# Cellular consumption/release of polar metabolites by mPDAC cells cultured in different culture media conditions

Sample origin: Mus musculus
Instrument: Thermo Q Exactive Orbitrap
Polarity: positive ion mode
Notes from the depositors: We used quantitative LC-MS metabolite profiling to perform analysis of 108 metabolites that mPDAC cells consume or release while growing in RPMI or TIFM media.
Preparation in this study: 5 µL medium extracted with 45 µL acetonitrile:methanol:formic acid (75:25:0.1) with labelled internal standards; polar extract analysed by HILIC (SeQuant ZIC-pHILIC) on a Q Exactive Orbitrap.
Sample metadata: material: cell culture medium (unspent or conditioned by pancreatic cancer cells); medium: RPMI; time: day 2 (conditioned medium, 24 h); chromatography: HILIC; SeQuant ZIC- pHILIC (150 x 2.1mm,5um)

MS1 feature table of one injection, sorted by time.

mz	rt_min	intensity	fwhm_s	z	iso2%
229.096	11.37	5.1e4	12	-	-
534.858	11.37	5.0e4	15	-	-
218.125	11.39	3.8e5	15	1	-
436.880	11.43	8.3e4	18	-	-
237.088	11.45	6.4e4	30	-	-
458.862	11.45	6.0e4	22	-	-
478.836	11.47	1.3e5	21	-	-
380.859	11.47	1.3e5	18	-	-
338.903	11.47	9.1e4	25	-	-
240.926	11.49	1.6e5	35	-	-
247.141	11.51	4.7e5	16	1	-
198.098	11.51	1.1e5	15	-	-
203.053	11.53	2.7e5	12	-	-
212.085	11.53	8.7e4	27	-	-
244.080	11.55	3.2e5	11	-	-
320.054	11.57	4.6e4	6	-	-
272.126	11.59	2.6e5	12	-	-
471.220	11.59	1.7e5	21	-	-
212.106	11.59	8.6e4	27	-	-
295.114	11.59	6.3e4	25	-	-
341.919	11.59	4.8e4	26	-	-
186.113	11.59	4.6e4	50	-	-
293.146	11.61	1.8e5	13	-	-
255.132	11.61	5.5e4	13	-	-
140.156	11.63	2.6e5	24	-	-
260.114	11.63	1.0e5	17	-	-
300.893	11.63	7.6e4	34	-	-
548.261	11.63	7.4e4	18	-	-
523.467	11.63	5.2e4	12	-	-
246.134	11.63	4.7e4	111	-	-
197.556	11.63	4.4e4	23	-	-
337.110	11.65	2.3e5	14	-	-
337.229	11.65	2.3e5	6	-	-
457.132	11.65	2.1e5	16	-	-
159.531	11.65	1.2e5	17	-	-
337.139	11.65	1.1e5	20	-	-
301.151	11.65	1.1e5	12	-	-
247.104	11.65	1.1e5	11	-	-
349.213	11.65	8.5e4	18	-	-
257.107	11.65	6.6e4	8	-	-
216.124	11.65	6.6e4	45	-	-
337.248	11.65	6.3e4	18	-	-
337.010	11.65	5.3e4	16	-	-
222.118	11.65	5.2e4	22	-	-
294.446	11.65	5.0e4	24	-	-
184.731	11.65	4.6e4	22	-	-
394.353	11.65	4.6e4	42	-	-
337.331	11.65	4.5e4	16	-	-
273.109	11.65	4.4e4	16	-	-
240.137	11.65	4.4e4	8	-	-
363.169	11.67	2.4e5	16	-	-
183.975	11.67	1.3e5	77	-	-
424.075	11.67	1.0e5	10	-	-
521.114	11.67	8.6e4	13	-	-
257.162	11.67	6.8e4	16	-	-
662.501	11.67	6.1e4	7	-	-
189.124	11.67	6.0e4	35	-	-
330.203	11.67	5.6e4	8	-	-
239.150	11.67	5.4e4	105	-	-
168.776	11.67	4.9e4	22	-	-
261.161	11.67	4.9e4	12	-	-
216.328	11.67	4.4e4	25	-	-
84.292	11.69	4.3e5	17	-	-
359.155	11.69	2.1e5	14	-	-
362.173	11.69	6.6e4	11	-	-
210.088	11.69	6.6e4	22	-	-
275.278	11.69	6.3e4	10	-	-
599.140	11.69	6.2e4	13	-	-
317.147	11.69	5.7e4	26	-	-
100.087	11.69	5.1e4	13	-	-
188.478	11.69	5.1e4	10	-	-
586.857	11.69	5.0e4	24	-	-
120.012	11.69	4.8e4	12	-	-
211.764	11.69	4.6e4	16	-	-
149.337	11.69	4.4e4	19	-	-
519.124	11.71	4.1e5	17	1	-
335.157	11.71	2.0e5	26	-	-
415.150	11.71	1.6e5	16	-	-
597.102	11.71	1.2e5	14	-	-
187.120	11.71	9.4e4	16	-	-
638.125	11.71	9.2e4	16	-	-
202.125	11.71	8.2e4	12	-	-
294.156	11.71	6.3e4	17	-	-
70.064	11.71	6.2e4	17	-	-
208.134	11.71	6.1e4	13	-	-
315.159	11.71	5.9e4	25	-	-
159.473	11.71	5.8e4	25	-	-
92.482	11.71	5.2e4	16	-	-
753.796	11.71	5.0e4	23	-	-
479.114	11.71	4.9e4	11	-	-
341.165	11.71	4.7e4	8	-	-
301.950	11.71	4.6e4	22	-	-
250.889	11.71	4.6e4	20	-	-
128.709	11.71	4.4e4	23	-	-
134.118	11.73	2.4e5	24	-	-
183.172	11.73	1.3e5	13	-	-
518.128	11.73	1.3e5	14	-	-
337.133	11.73	1.0e5	11	-	-
159.534	11.73	1.0e5	14	-	-
662.517	11.73	6.6e4	24	-	-
360.885	11.73	6.0e4	24	-	-
224.305	11.73	5.0e4	10	-	-
165.625	11.73	4.7e4	31	-	-
115.961	11.73	4.6e4	11	-	-
84.417	11.73	4.4e4	25	-	-
162.562	11.73	4.4e4	11	-	-
337.156	11.75	5.0e5	16	-	-
440.150	11.75	2.8e5	14	-	-
175.145	11.75	7.5e4	16	-	-
337.085	11.75	7.0e4	12	-	-
335.074	11.75	7.0e4	10	-	-
424.003	11.75	6.8e4	20	-	-
206.194	11.75	6.5e4	7	-	-
217.130	11.75	6.3e4	24	-	-
232.119	11.75	5.7e4	16	-	-
350.416	11.75	5.6e4	23	-	-
159.592	11.75	5.6e4	12	-	-
276.145	11.75	5.1e4	41	-	-
232.649	11.75	4.9e4	16	-	-
182.118	11.75	4.9e4	16	-	-
125.108	11.75	4.5e4	34	-	-
141.079	11.77	8.9e4	24	-	-
70.066	11.77	5.1e4	19	-	-
365.167	11.77	4.8e4	11	-	-
142.949	11.79	2.7e5	73	-	-
337.233	11.79	1.7e5	7	-	-
301.164	11.79	1.7e5	13	-	-
753.783	11.79	7.0e4	8	-	-
404.866	11.79	6.5e4	34	-	-
234.186	11.79	5.9e4	6	-	-
680.480	11.79	5.5e4	41	-	-
256.176	11.79	4.8e4	17	-	-
340.349	11.79	4.4e4	7	-	-
245.195	11.79	4.4e4	30	-	-
262.908	11.81	1.6e5	46	-	-
353.167	11.81	5.4e4	37	-	-
130.098	11.83	1.1e5	68	-	-
340.885	11.83	6.0e4	40	-	-
284.198	11.83	4.4e4	52	-	-
138.056	11.85	1.4e5	11	-	-
337.230	11.85	6.3e4	12	-	-
331.155	11.85	5.4e4	10	-	-
202.108	11.85	4.4e4	19	-	-
323.157	11.87	5.6e5	14	1	-
608.239	11.87	8.9e4	16	-	-
424.036	11.87	6.9e4	7	-	-
154.123	11.87	4.9e4	14	-	-
291.131	11.87	4.5e4	10	-	-
300.109	11.89	2.2e5	14	1	-
212.106	11.89	6.3e4	25	-	-
342.203	11.91	5.6e4	69	-	-
126.055	11.91	4.5e4	7	-	-
380.895	11.93	7.5e4	25	-	-
427.096	11.95	5.6e5	12	1	10
211.178	11.95	3.4e5	18	-	-
199.033	11.95	4.6e4	6	-	-
449.078	11.97	9.0e4	14	-	-
388.159	11.99	5.8e4	11	-	-
216.688	12.03	2.2e5	17	-	-
300.180	12.05	1.5e5	12	-	-
287.137	12.05	1.3e5	12	-	-
277.104	12.05	7.3e4	12	-	-
370.074	12.07	8.5e4	12	-	-
295.095	12.07	7.8e4	15	-	-
90.055	12.07	7.7e4	86	-	-
104.067	12.07	6.4e4	30	-	-
261.953	12.07	5.6e4	59	-	-
136.097	12.07	5.2e4	39	-	-
442.148	12.09	4.3e5	15	1	-
464.130	12.09	9.0e4	15	-	-
164.931	12.11	1.9e5	60	-	-
202.125	12.11	8.2e4	15	-	-
402.877	12.11	5.5e4	51	-	-
104.075	12.13	7.0e4	33	-	-
304.162	12.18	3.8e5	13	1	-
315.199	12.18	2.3e5	13	-	-
220.926	12.18	1.1e5	59	-	-
272.119	12.20	4.8e4	8	-	-
300.133	12.26	2.0e5	16	-	-
318.143	12.26	6.1e4	15	-	-
499.226	12.28	2.0e5	17	1	-
158.174	12.28	6.7e4	42	-	-
262.125	12.28	6.6e4	38	-	-
212.088	12.28	5.6e4	7	-	-
242.908	12.28	4.7e4	51	-	-
291.156	12.32	1.2e5	24	-	-
195.117	12.32	5.1e4	12	-	-
157.081	12.38	1.7e5	74	-	-
273.145	12.38	8.4e4	27	-	-
157.170	12.40	5.9e5	64	-	-
89.071	12.40	5.6e4	121	-	-
137.083	12.40	5.4e4	71	-	-
405.201	12.40	4.6e4	59	-	-
632.224	12.42	1.0e5	15	-	-
225.124	12.42	7.8e4	79	-	-
168.947	12.42	5.4e4	39	-	-
164.129	12.44	2.9e5	26	-	-
287.137	12.44	2.8e5	13	-	-
372.191	12.44	1.4e5	13	-	-
317.118	12.44	9.1e4	11	-	-
269.127	12.44	5.6e4	9	-	-
159.533	12.44	4.5e4	27	-	-
377.147	12.46	4.1e5	12	-	-
655.210	12.46	1.1e5	13	-	-
261.122	12.54	4.3e5	50	-	-
302.148	12.54	9.0e4	47	-	-
249.156	12.56	1.2e5	15	-	-
316.189	12.56	7.1e4	44	-	-
272.118	12.58	1.4e5	15	-	-
400.888	12.58	8.0e4	35	-	-
318.125	12.66	4.8e4	24	-	-
136.043	12.68	2.6e5	64	-	-
262.898	12.68	4.6e4	17	-	-
164.921	12.70	2.1e5	18	-	-
138.059	12.70	1.2e5	32	-	-
262.889	12.72	2.0e5	12	-	-
183.966	12.72	1.9e5	15	-	-
257.933	12.72	1.1e5	10	-	-
142.939	12.74	2.6e5	13	-	-
252.978	12.74	6.5e4	10	-	-
137.984	12.74	5.4e4	11	-	-
205.948	12.74	4.8e4	15	-	-
210.061	12.76	5.8e4	10	-	-
284.871	12.76	4.4e4	11	-	-
215.017	12.78	5.7e5	8	-	-
221.037	12.78	2.6e5	8	-	-
212.107	12.78	9.4e4	11	-	-
256.044	12.78	7.7e4	8	-	-
198.190	12.80	4.9e5	21	-	-
189.160	12.80	2.2e5	21	-	-
236.056	12.82	7.8e4	6	-	-
326.197	12.82	7.6e4	22	-	-
300.202	12.82	5.4e4	39	-	-
204.914	12.82	5.3e4	16	-	-
182.118	12.82	4.5e4	79	-	-
253.047	12.84	6.9e4	8	-	-
198.124	12.84	5.5e4	33	-	-
217.119	12.84	4.8e4	71	-	-
188.958	12.84	4.6e4	100	-	-
100.076	12.84	4.5e4	64	-	-
212.128	12.86	9.5e4	51	-	-
234.186	12.86	7.4e4	64	-	-
183.113	12.86	7.0e4	36	-	-
136.062	12.86	5.1e4	32	-	-
128.082	12.86	4.5e4	39	-	-
424.043	12.88	8.7e4	5	-	-
236.999	12.88	7.8e4	14	-	-
204.124	12.88	6.3e4	18	-	-
142.087	12.88	5.9e4	131	-	-
144.928	12.88	5.6e4	8	-	-
257.223	12.88	5.2e4	20	-	-
97.992	12.88	5.1e4	43	-	-
133.112	12.90	1.9e5	17	-	-
222.113	12.90	9.2e4	45	-	-
275.029	12.90	8.0e4	13	-	-
158.118	12.90	6.1e4	17	-	-
154.123	12.90	5.2e4	48	-	-
586.860	12.90	4.7e4	11	-	-
133.106	12.92	1.6e5	24	-	-
211.075	12.92	1.2e5	26	-	-
168.069	12.92	7.2e4	32	-	-
553.845	12.92	7.1e4	6	-	-
199.108	12.92	6.5e4	16	-	-
250.192	12.92	6.0e4	41	-	-
350.413	12.92	5.8e4	17	-	-
246.207	12.92	5.3e4	14	-	-
184.731	12.92	4.6e4	34	-	-
186.149	12.92	4.5e4	30	-	-
137.111	12.94	6.0e5	25	-	-
133.083	12.94	2.5e5	16	-	-
138.109	12.94	1.5e5	7	-	-
133.109	12.94	1.2e5	19	-	-
212.085	12.94	1.1e5	100	-	-
201.160	12.94	9.1e4	123	-	-
865.320	12.94	7.7e4	25	-	-
306.182	12.94	7.7e4	69	-	-
224.129	12.94	7.2e4	20	-	-
102.128	12.94	6.1e4	128	-	-
330.203	12.94	5.9e4	34	-	-
141.066	12.94	5.7e4	41	-	-
212.165	12.94	5.5e4	13	-	-
218.212	12.94	5.5e4	29	-	-
392.288	12.94	4.9e4	57	-	-
119.328	12.94	4.4e4	16	-	-
133.090	12.96	3.1e5	14	-	-
280.166	12.96	2.2e5	116	-	-
133.117	12.96	1.7e5	11	-	-
133.076	12.96	1.5e5	13	-	-
133.077	12.96	1.1e5	7	-	-
158.097	12.96	8.6e4	102	-	-
275.278	12.96	7.1e4	12	-	-
146.093	12.96	6.4e4	39	-	-
250.891	12.96	6.2e4	16	-	-
662.514	12.96	6.1e4	29	-	-
159.473	12.96	6.1e4	26	-	-
252.064	12.96	6.0e4	16	-	-
387.311	12.96	5.9e4	20	-	-
264.160	12.96	5.8e4	39	-	-
753.781	12.96	5.1e4	12	-	-
253.098	12.96	4.5e4	11	-	-
232.649	12.96	4.4e4	28	-	-
586.853	12.96	4.4e4	19	-	-
139.112	12.98	1.4e5	24	-	-
275.039	12.98	1.0e5	16	-	-
309.152	12.98	1.0e5	14	-	-
177.088	12.98	9.9e4	16	-	-
182.078	12.98	9.5e4	17	-	-
190.050	12.98	7.0e4	42	-	-
680.480	12.98	6.4e4	17	-	-
440.386	12.98	6.2e4	42	-	-
214.181	12.98	5.1e4	36	-	-
142.098	12.98	5.0e4	16	-	-
167.015	12.98	4.9e4	8	-	-
159.590	12.98	4.7e4	17	-	-
394.353	12.98	4.6e4	45	-	-
339.346	13.00	3.9e5	273	-	-
344.186	13.00	2.4e5	13	-	-
270.204	13.00	2.3e5	11	-	-
217.054	13.00	2.0e5	19	-	-
130.107	13.00	1.3e5	52	-	-
297.020	13.00	9.7e4	12	-	-
638.134	13.00	9.4e4	18	-	-
180.102	13.00	7.2e4	25	-	-
662.499	13.00	6.1e4	19	-	-
159.472	13.00	6.1e4	12	-	-
416.216	13.00	6.0e4	32	-	-
523.465	13.00	5.9e4	19	-	-
482.406	13.00	5.5e4	30	-	-
216.124	13.00	5.3e4	11	-	-
100.076	13.00	5.1e4	18	-	-
253.057	13.00	4.9e4	12	-	-
196.081	13.00	4.9e4	14	-	-
192.272	13.00	4.8e4	20	-	-
353.016	13.00	4.8e4	7	-	-
206.230	13.00	4.7e4	10	-	-
168.776	13.00	4.7e4	32	-	-
261.044	13.00	4.7e4	11	-	-
437.020	13.00	4.4e4	17	-	-
202.108	13.00	4.4e4	22	-	-
120.104	13.02	5.9e5	19	-	-
331.134	13.02	2.0e5	12	-	-
74.079	13.02	2.0e5	25	-	-
212.087	13.02	7.0e4	40	-	-
213.094	13.02	6.6e4	28	-	-
424.008	13.02	5.9e4	14	-	-
335.066	13.02	5.7e4	10	-	-
523.458	13.02	5.5e4	22	-	-
188.445	13.02	4.6e4	30	-	-
256.782	13.02	4.5e4	31	-	-
133.104	13.04	4.2e5	12	-	-
155.079	13.04	3.2e5	16	-	-
133.107	13.04	1.2e5	23	-	-
159.534	13.04	1.1e5	13	-	-
252.145	13.04	7.0e4	29	-	-
210.113	13.04	6.8e4	114	-	-
318.301	13.04	6.5e4	37	-	-
553.888	13.04	6.3e4	7	-	-
865.304	13.04	6.2e4	7	-	-
455.001	13.04	6.1e4	14	-	-
138.092	13.04	6.0e4	30	-	-
294.446	13.04	5.6e4	28	-	-
210.088	13.04	5.3e4	18	-	-
245.196	13.04	4.8e4	29	-	-
216.327	13.04	4.7e4	30	-	-
181.134	13.04	4.6e4	48	-	-
133.084	13.06	2.2e5	12	-	-
138.109	13.06	1.4e5	12	-	-
159.531	13.06	1.1e5	26	-	-
172.097	13.06	1.1e5	106	-	-
424.076	13.06	8.7e4	6	-	-
97.076	13.06	7.8e4	10	-	-
212.150	13.06	7.3e4	80	-	-
149.060	13.06	6.3e4	28	-	-
293.223	13.06	5.4e4	69	-	-
256.176	13.06	4.6e4	18	-	-
313.177	13.08	1.5e5	140	-	-
138.120	13.08	1.2e5	23	-	-
135.104	13.08	1.1e5	11	-	-
140.119	13.08	1.1e5	26	-	-
294.207	13.08	6.8e4	59	-	-
283.026	13.08	6.3e4	18	-	-
208.134	13.08	6.0e4	51	-	-
208.128	13.08	5.3e4	34	-	-
133.076	13.10	1.2e5	5	-	-
133.121	13.10	1.2e5	10	-	-
220.134	13.10	1.2e5	59	-	-
160.181	13.10	1.2e5	18	-	-
161.097	13.10	1.1e5	109	-	-
226.181	13.10	1.1e5	99	-	-
212.165	13.10	7.8e4	12	-	-
133.073	13.10	7.7e4	25	-	-
156.139	13.10	6.9e4	69	-	-
388.343	13.10	6.3e4	18	-	-
103.956	13.10	5.4e4	22	-	-
340.349	13.10	5.0e4	53	-	-
469.814	13.10	4.4e4	32	-	-
164.067	13.12	2.4e5	179	-	-
254.114	13.12	9.1e4	70	-	-
139.051	13.12	7.4e4	53	-	-
177.128	13.12	5.0e4	42	-	-
